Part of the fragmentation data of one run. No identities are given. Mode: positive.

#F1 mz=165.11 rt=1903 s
  83.002=10.24
  122.013=6.99
  123.064=19.26
  123.960=74.90
  137.021=11.23
  137.931=4.07
  146.928=8.50
  148.010=100.00

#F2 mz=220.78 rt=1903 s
  124.116=4.05
  133.999=8.17
  135.086=4.43
  136.017=6.23
  137.083=5.29
  138.048=4.20
  147.957=4.25
  149.032=6.33
  150.061=13.86
  151.041=4.67
  151.927=7.38
  161.110=14.25
  162.019=13.43
  163.066=20.21
  164.013=7.57
  164.973=5.07
  174.071=11.86
  175.003=15.86
  176.101=17.14
  177.054=26.76
  178.078=40.35
  179.054=37.09
  180.061=8.27
  185.172=4.18
  188.056=5.26
  189.057=5.11
  190.209=11.27
  191.006=11.45
  192.199=26.44
  193.039=21.66
  199.942=6.25
  202.095=54.84
  202.993=100.00
  204.107=65.07
  204.906=8.58
  206.939=5.01

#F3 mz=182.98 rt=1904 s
  101.007=6.23
  123.019=4.72
  139.013=7.94
  141.178=11.05
  141.855=100.00
  164.202=4.27
  165.085=12.09

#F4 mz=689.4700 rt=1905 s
  293.261=19.86
  303.125=27.31
  317.969=38.22
  365.312=31.48
  371.232=22.00
  377.242=35.55
  396.903=32.91
  399.978=17.68
  401.111=38.34
  407.381=28.54
  461.999=16.98
  497.306=34.55
  519.316=19.84
  530.076=18.20
  545.332=23.40
  552.941=40.33
  561.236=66.23
  562.637=44.80
  571.388=26.93
  573.500=26.13
  577.450=48.24
  583.017=31.63
  591.555=24.48
  614.933=23.53
  621.026=64.82
  628.995=20.82
  629.974=44.80
  642.933=22.17
  643.621=100.00
  646.481=53.07
  653.175=19.52
  657.317=30.55
  661.584=28.92
  668.601=55.03
  670.384=21.44
  671.593=46.71

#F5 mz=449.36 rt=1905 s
  169.875=11.61
  195.042=16.27
  202.920=37.82
  219.039=14.93
  304.242=15.20
  308.225=12.16
  309.229=27.47
  323.125=17.19
  346.243=11.54
  361.057=26.10
  366.086=14.06
  371.070=12.73
  375.146=12.13
  377.167=11.86
  378.261=22.84
  379.297=11.67
  381.247=59.13
  382.021=24.96
  387.143=30.20
  389.158=24.08
  390.266=31.42
  391.212=22.66
  392.241=12.92
  393.241=23.24
  401.681=14.55
  403.046=30.32
  404.057=43.95
  405.290=31.27
  406.217=35.84
  407.349=19.31
  413.164=11.38
  414.154=21.53
  421.196=41.19
  422.371=23.39
  431.202=100.00
  432.253=71.39

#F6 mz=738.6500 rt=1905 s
  351.075=20.58
  385.170=26.56
  409.444=20.90
  414.303=18.86
  427.315=40.87
  441.279=30.03
  475.350=19.35
  476.567=27.44
  496.876=25.66
  503.556=32.13
  534.336=26.81
  549.183=27.61
  559.694=18.57
  561.579=36.77
  563.096=52.49
  579.348=21.51
  597.663=53.27
  610.372=24.02
  611.305=20.96
  620.556=30.47
  622.057=24.67
  635.153=20.09
  638.490=19.37
  650.487=27.54
  669.704=64.06
  670.810=83.89
  672.409=22.75
  678.261=27.22
  691.761=100.00
  694.257=27.86
  695.546=21.77
  697.520=57.67
  701.451=20.56
  702.316=42.11
  720.175=62.40
  720.947=60.01

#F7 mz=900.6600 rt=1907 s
  343.159=22.61
  403.119=24.21
  471.513=33.60
  480.123=23.81
  483.093=36.55
  494.055=36.84
  508.153=22.00
  520.278=20.15
  530.507=27.26
  590.416=22.19
  591.177=25.40
  594.697=27.17
  597.821=23.23
  600.429=20.88
  608.362=20.30
  615.842=45.99
  617.615=29.57
  632.175=54.65
  643.502=22.24
  683.366=22.67
  732.392=43.39
  740.592=28.40
  757.674=36.17
  760.792=19.72
  782.236=43.55
  784.418=100.00
  798.615=27.71
  831.163=29.49
  831.664=67.65
  837.398=52.18
  854.265=77.21
  856.662=24.12
  859.662=24.98
  871.862=47.53
  882.264=60.62
  883.698=29.88

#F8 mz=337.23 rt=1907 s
  177.019=5.11
  189.008=4.38
  191.053=4.55
  193.074=4.68
  210.018=4.19
  223.990=6.24
  240.049=4.69
  252.068=9.61
  253.113=5.82
  263.181=7.34
  274.225=4.93
  276.227=5.69
  277.282=8.94
  278.219=16.87
  279.071=21.84
  291.196=8.95
  292.280=9.67
  293.181=27.73
  294.076=17.04
  295.336=7.36
  296.296=4.65
  301.223=6.90
  305.082=10.41
  307.376=4.44
  309.178=32.69
  310.107=9.12
  318.257=11.52
  319.081=100.00
  320.202=65.23
  322.035=4.82
  328.674=4.21

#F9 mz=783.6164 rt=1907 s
  308.309=14.84
  356.136=14.40
  394.153=18.33
  394.927=18.15
  395.995=31.25
  429.151=14.36
  432.990=26.81
  434.201=13.85
  436.780=14.42
  450.346=13.78
  477.237=15.75
  482.162=27.71
  521.261=20.81
  548.386=14.23
  549.303=19.76
  552.672=14.64
  579.900=18.98
  593.176=20.64
  608.441=35.69
  647.902=39.06
  656.997=16.33
  664.030=21.30
  666.457=53.71
  668.405=63.67
  699.612=30.86
  716.064=33.11
  724.472=57.67
  726.354=78.52
  738.422=28.96
  739.014=22.42
  739.994=19.10
  748.315=32.84
  754.697=21.44
  756.426=32.79
  766.533=100.00
  767.383=48.41

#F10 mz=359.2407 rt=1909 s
  134.154=5.57
  189.982=6.25
  200.198=5.25
  233.226=5.65
  242.230=7.02
  260.198=15.14
  278.101=8.14
  285.176=7.35
  286.233=7.86
  287.146=5.20
  287.998=10.27
  298.110=13.58
  299.141=16.17
  300.088=16.82
  300.922=5.23
  302.083=6.19
  303.241=6.15
  303.866=7.19
  312.097=7.10
  313.214=18.36
  314.066=21.17
  315.213=30.86
  316.346=18.24
  317.228=13.38
  318.153=10.94
  327.165=6.53
  328.179=10.14
  329.138=5.46
  330.329=10.56
  331.108=39.15
  332.074=15.05
  340.233=14.91
  341.133=100.00
  342.229=65.18
  343.125=16.57
  344.004=6.00

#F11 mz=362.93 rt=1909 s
  226.797=100.00
  240.148=4.39
  276.221=4.06
  291.328=5.13
  294.873=4.53
  302.111=9.19
  303.195=12.13
  304.236=13.44
  305.145=5.41
  316.222=10.52
  317.098=6.88
  318.000=14.54
  320.093=5.26
  321.203=7.29
  322.296=4.31
  334.237=8.50
  335.097=8.68
  344.159=34.59
  345.126=48.71
  346.079=5.49

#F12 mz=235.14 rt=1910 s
  124.136=5.82
  136.029=5.97
  148.936=5.05
  163.057=42.03
  175.142=12.25
  176.115=20.09
  177.138=13.25
  178.109=5.95
  179.106=11.42
  188.953=5.46
  190.143=13.47
  190.955=25.57
  192.151=14.12
  193.154=38.87
  194.108=7.88
  199.234=8.15
  203.085=9.18
  204.002=8.55
  205.063=29.91
  207.004=28.49
  217.094=100.00
  218.131=38.83

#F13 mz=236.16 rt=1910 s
  112.004=4.28
  134.847=4.77
  136.073=6.45
  148.061=4.62
  150.125=5.44
  150.974=5.69
  159.132=5.09
  160.103=4.18
  162.021=10.26
  163.197=7.11
  164.165=7.79
  168.167=9.59
  176.057=17.75
  177.115=37.37
  178.070=15.33
  180.034=15.10
  190.028=21.67
  191.158=13.99
  192.081=10.30
  192.967=7.36
  194.079=33.12
  195.035=12.87
  201.186=4.56
  204.150=4.42
  206.079=11.74
  208.055=29.73
  218.148=100.00
  219.063=39.85
  221.249=5.35

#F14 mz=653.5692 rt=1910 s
  263.236=22.67
  269.196=26.56
  319.163=21.96
  323.345=26.34
  347.100=37.42
  360.296=22.01
  362.229=21.18
  370.091=24.27
  373.459=23.42
  383.360=47.48
  385.366=19.63
  398.113=27.77
  413.403=18.17
  435.157=44.53
  439.214=27.75
  447.173=44.83
  469.046=22.13
  491.024=26.77
  494.161=17.79
  538.527=25.36
  555.890=17.39
  567.399=24.58
  572.983=37.19
  584.671=35.45
  585.198=41.71
  586.158=37.97
  593.183=43.95
  594.217=48.78
  594.925=38.65
  607.068=80.63
  609.299=100.00
  626.478=21.33
  635.274=49.59
  636.253=72.26
  639.101=17.95
  644.568=18.27

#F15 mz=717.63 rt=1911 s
  268.319=30.88
  296.135=38.74
  320.217=30.29
  370.152=26.61
  371.332=29.12
  372.242=24.36
  378.886=31.96
  382.387=25.54
  437.387=56.90
  453.311=48.75
  473.206=45.23
  486.197=27.79
  505.356=53.01
  516.537=44.86
  525.592=89.18
  529.231=51.79
  530.999=61.90
  539.248=35.19
  545.220=48.34
  546.997=35.09
  570.870=36.61
  576.391=50.34
  580.878=58.11
  590.917=59.67
  629.258=38.37
  632.095=27.28
  633.070=32.88
  648.940=64.77
  649.718=80.66
  653.982=100.00
  657.329=45.13
  670.858=56.56
  671.744=35.06
  681.081=60.58
  699.206=81.81
  699.873=99.12

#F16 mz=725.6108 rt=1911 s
  240.130=6.67
  247.036=6.28
  327.903=6.02
  362.159=8.41
  392.266=6.25
  423.003=4.88
  431.118=100.00
  445.327=17.14
  447.252=5.92
  449.105=13.76
  453.306=8.08
  460.853=6.62
  471.913=5.06
  473.249=7.40
  484.504=9.62
  489.949=4.75
  538.022=5.17
  594.423=5.51
  606.122=4.77
  610.696=9.08
  629.748=9.24
  640.000=5.96
  643.104=5.90
  647.452=6.89
  652.015=9.38
  657.389=9.31
  659.741=6.14
  667.200=10.16
  667.932=7.01
  679.060=29.91
  679.895=9.12
  681.459=19.30
  682.911=11.69
  683.422=8.63
  707.188=25.81
  709.077=5.08

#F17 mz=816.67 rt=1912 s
  268.931=5.20
  383.989=7.25
  405.223=6.82
  429.231=8.14
  442.230=5.44
  456.236=6.15
  458.066=4.49
  460.180=9.84
  482.207=9.78
  485.178=6.85
  487.023=5.94
  489.931=14.06
  503.864=6.11
  517.237=8.28
  519.897=4.69
  520.469=5.91
  521.191=15.12
  535.401=7.96
  593.510=4.38
  613.120=5.10
  634.616=4.55
  656.452=16.03
  683.241=4.99
  700.458=9.17
  708.260=4.79
  726.487=7.85
  757.531=10.03
  758.393=100.00
  770.181=39.16
  770.945=4.94
  774.287=38.93
  780.252=9.25
  784.927=4.38
  798.418=8.48
  799.077=4.99
  800.295=5.06

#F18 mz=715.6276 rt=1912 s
  271.139=23.08
  383.970=25.78
  393.156=35.16
  409.104=24.49
  414.247=31.57
  415.156=37.04
  419.252=22.11
  421.329=22.12
  425.053=24.98
  427.224=27.12
  431.389=44.68
  432.779=21.02
  434.293=36.62
  437.312=20.34
  441.985=27.25
  470.166=30.86
  496.578=24.37
  527.393=28.15
  530.073=37.28
  539.292=43.16
  578.499=43.75
  580.184=27.47
  586.304=56.20
  589.404=20.69
  595.461=35.60
  596.511=40.28
  597.696=62.94
  599.316=31.54
  647.078=90.38
  652.115=21.53
  656.813=47.17
  657.530=24.11
  669.067=37.50
  679.181=57.62
  697.199=100.00
  697.876=49.10

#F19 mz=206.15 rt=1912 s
  119.920=9.21
  121.013=4.39
  121.978=8.94
  123.996=17.02
  125.011=5.09
  126.154=4.04
  131.992=6.65
  134.101=6.72
  135.023=8.79
  136.075=14.64
  137.987=4.84
  147.037=21.08
  147.928=6.73
  149.030=14.77
  149.968=28.88
  160.134=12.98
  160.953=10.33
  161.952=26.86
  163.058=13.98
  164.043=87.76
  164.999=44.45
  176.057=10.30
  177.114=15.52
  178.134=48.27
  179.197=14.02
  188.012=100.00
  189.096=70.79
  191.159=17.30
  192.079=4.69

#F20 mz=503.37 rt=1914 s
  193.084=18.63
  202.167=6.40
  206.966=10.88
  221.034=5.59
  248.908=4.41
  263.231=4.19
  302.355=12.77
  346.383=9.63
  358.235=4.66
  366.972=5.53
  373.384=4.26
  375.074=10.58
  394.242=5.22
  418.325=6.87
  419.256=8.83
  423.152=6.29
  427.244=5.48
  429.246=7.88
  434.695=5.86
  435.387=19.60
  441.411=7.70
  443.336=13.61
  444.227=18.05
  445.050=4.21
  457.341=5.31
  458.206=9.68
  459.135=31.15
  460.206=13.44
  461.432=6.57
  471.084=8.11
  475.320=25.68
  476.335=4.45
  485.166=49.76
  486.181=34.45
  487.235=100.00

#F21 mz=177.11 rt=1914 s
  108.134=5.58
  118.986=4.27
  121.041=5.08
  134.940=48.33
  136.020=100.00
  147.015=6.42
  148.165=11.44
  149.049=49.38
  150.139=26.20
  156.134=4.77
  159.080=23.76
  160.079=49.92
  162.028=11.28

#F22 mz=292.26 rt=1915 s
  219.170=100.00
  232.118=4.37
  233.035=4.31
  246.236=4.82
  250.977=4.47
  264.084=6.82
  274.111=19.41
  275.138=8.83

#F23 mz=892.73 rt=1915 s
  262.983=16.94
  372.986=24.61
  405.337=33.94
  411.253=45.16
  419.128=9.03
  423.810=8.31
  439.163=26.35
  472.925=18.62
  496.289=15.10
  515.455=11.97
  518.196=15.93
  526.307=11.12
  527.749=18.99
  550.831=19.58
  557.282=35.04
  569.228=31.58
  596.329=48.18
  599.913=19.65
  604.792=12.72
  627.265=33.91
  642.948=9.78
  734.614=14.55
  766.950=55.62
  777.082=25.21
  787.978=24.06
  806.531=8.97
  816.106=9.48
  821.670=31.40
  823.720=37.39
  829.055=45.64
  845.860=100.00
  846.801=40.39
  855.831=27.25
  856.389=41.54
  862.222=40.34
  874.176=43.92

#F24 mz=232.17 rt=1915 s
  123.996=9.47
  126.066=7.56
  136.177=4.94
  146.014=6.90
  147.030=4.66
  148.046=14.95
  149.156=8.46
  150.117=16.38
  158.205=4.71
  160.112=4.56
  162.141=10.85
  171.981=14.24
  173.113=18.99
  174.171=25.10
  174.901=5.40
  176.154=9.59
  186.043=22.95
  187.182=6.31
  188.072=33.39
  188.950=31.40
  190.091=55.70
  190.982=41.51
  192.082=5.11
  200.211=4.48
  201.171=22.50
  201.927=10.29
  203.074=28.74
  204.070=58.97
  205.009=16.85
  213.984=100.00
  215.073=39.19
  216.176=4.15
  217.142=44.79

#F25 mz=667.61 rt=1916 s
  240.170=22.85
  321.207=28.03
  325.072=16.33
  345.037=27.69
  372.843=19.92
  391.897=13.79
  415.057=16.35
  435.327=19.02
  490.891=50.68
  491.481=20.97
  493.092=32.10
  495.481=16.10
  505.036=13.23
  526.267=20.41
  530.836=58.54
  536.400=14.82
  537.100=13.40
  541.015=15.14
  569.199=16.69
  583.074=31.74
  596.188=22.83
  598.962=22.23
  603.602=52.20
  607.113=19.64
  608.827=31.10
  620.700=24.72
  621.702=100.00
  622.388=27.73
  623.427=52.10
  624.742=43.04
  640.370=22.91
  648.758=57.08
  649.307=51.56
  649.996=77.98
  650.700=30.52
  653.313=29.49

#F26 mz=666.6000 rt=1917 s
  221.245=23.46
  228.986=17.91
  338.189=27.25
  339.155=19.95
  342.925=19.25
  394.723=20.42
  413.994=18.71
  421.138=29.91
  449.003=44.95
  468.133=19.64
  473.471=23.52
  485.178=35.01
  498.231=22.84
  507.331=75.73
  527.256=18.12
  530.167=52.44
  534.304=21.06
  537.521=27.08
  541.277=26.98
  545.637=22.09
  548.416=68.70
  550.818=53.52
  564.313=28.59
  598.171=88.67
  599.098=66.50
  600.891=24.83
  604.902=36.69
  608.544=18.70
  609.282=29.13
  616.283=18.96
  620.254=50.24
  623.216=31.52
  628.105=34.03
  635.340=20.83
  638.702=43.02
  649.121=100.00

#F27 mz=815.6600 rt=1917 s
  267.130=5.41
  343.984=5.27
  346.330=5.41
  421.269=4.26
  426.500=5.41
  456.286=11.03
  459.391=4.78
  465.066=6.21
  481.176=4.06
  519.503=5.75
  531.082=9.52
  559.809=5.49
  582.948=6.04
  611.279=10.52
  619.287=4.10
  655.282=4.22
  656.310=8.62
  668.234=6.05
  689.250=4.92
  692.312=4.51
  695.522=7.06
  725.404=20.80
  729.488=5.13
  745.465=4.87
  747.735=5.75
  757.449=100.00
  768.682=13.36
  769.305=8.39
  773.447=41.86
  775.193=6.90
  779.295=8.47
  785.395=4.20
  795.945=12.94
  797.217=6.79
  799.221=14.23

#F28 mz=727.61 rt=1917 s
  251.236=19.69
  279.261=24.82
  283.933=19.31
  341.269=22.05
  387.237=15.48
  389.005=15.91
  413.338=27.10
  432.089=100.00
  433.137=78.96
  437.152=26.98
  450.105=29.17
  451.094=17.79
  474.147=19.19
  484.070=26.88
  497.217=17.46
  545.071=18.90
  554.908=22.13
  577.329=32.59
  590.910=42.68
  595.293=14.81
  596.538=29.98
  597.223=20.32
  603.328=23.36
  612.237=16.46
  619.614=41.89
  641.454=16.24
  659.039=47.75
  663.398=17.00
  681.011=18.97
  681.962=23.52
  683.352=36.45
  685.368=29.05
  699.560=19.85
  704.177=33.96
  709.253=66.11
  710.063=30.13

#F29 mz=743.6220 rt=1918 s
  282.243=10.10
  385.279=9.27
  387.091=7.32
  409.992=13.07
  425.338=5.75
  429.319=13.20
  431.037=6.06
  436.435=7.63
  444.200=6.41
  447.222=7.55
  488.347=6.72
  489.334=7.48
  490.217=18.32
  493.254=12.03
  522.996=11.15
  533.532=8.67
  539.274=12.81
  550.246=13.85
  599.551=8.36
  600.811=19.23
  608.237=7.87
  640.590=6.81
  646.395=6.74
  647.292=8.87
  648.497=9.67
  665.815=12.72
  676.321=12.92
  682.348=6.59
  696.962=14.22
  697.666=16.91
  698.430=13.77
  708.041=7.51
  725.498=26.78
  726.360=100.00
  727.238=8.52
  728.479=7.23

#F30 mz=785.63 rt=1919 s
  323.190=20.05
  343.148=19.86
  401.258=18.45
  444.246=21.57
  457.220=16.77
  459.272=16.81
  475.337=49.35
  489.260=73.82
  491.306=24.18
  519.423=42.25
  529.490=31.46
  530.473=26.30
  549.137=37.46
  610.416=22.10
  629.402=17.91
  639.154=17.14
  649.889=23.89
  668.498=44.00
  670.625=37.73
  676.631=23.01
  683.218=35.30
  691.077=19.41
  700.747=26.27
  701.366=15.86
  711.260=17.09
  717.450=22.53
  724.536=24.81
  727.777=26.59
  731.976=17.97
  739.026=39.55
  741.439=29.54
  743.402=100.00
  750.119=33.17
  766.670=27.78
  767.448=44.45
  768.343=21.45

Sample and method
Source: Spheciospongia vesparium
Acquired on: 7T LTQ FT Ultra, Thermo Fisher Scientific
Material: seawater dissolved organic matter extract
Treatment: inhalant reef water
Setting: near-shore hard bottom reef
Method: reverse phase LC, positive ESI, FT-ICR
Title: MetaboLights MTBLS281 - GNPS Sponge exhalent seawater contains a unique chemical profile of dissolved organic matter
Tags: Coral reef sea water
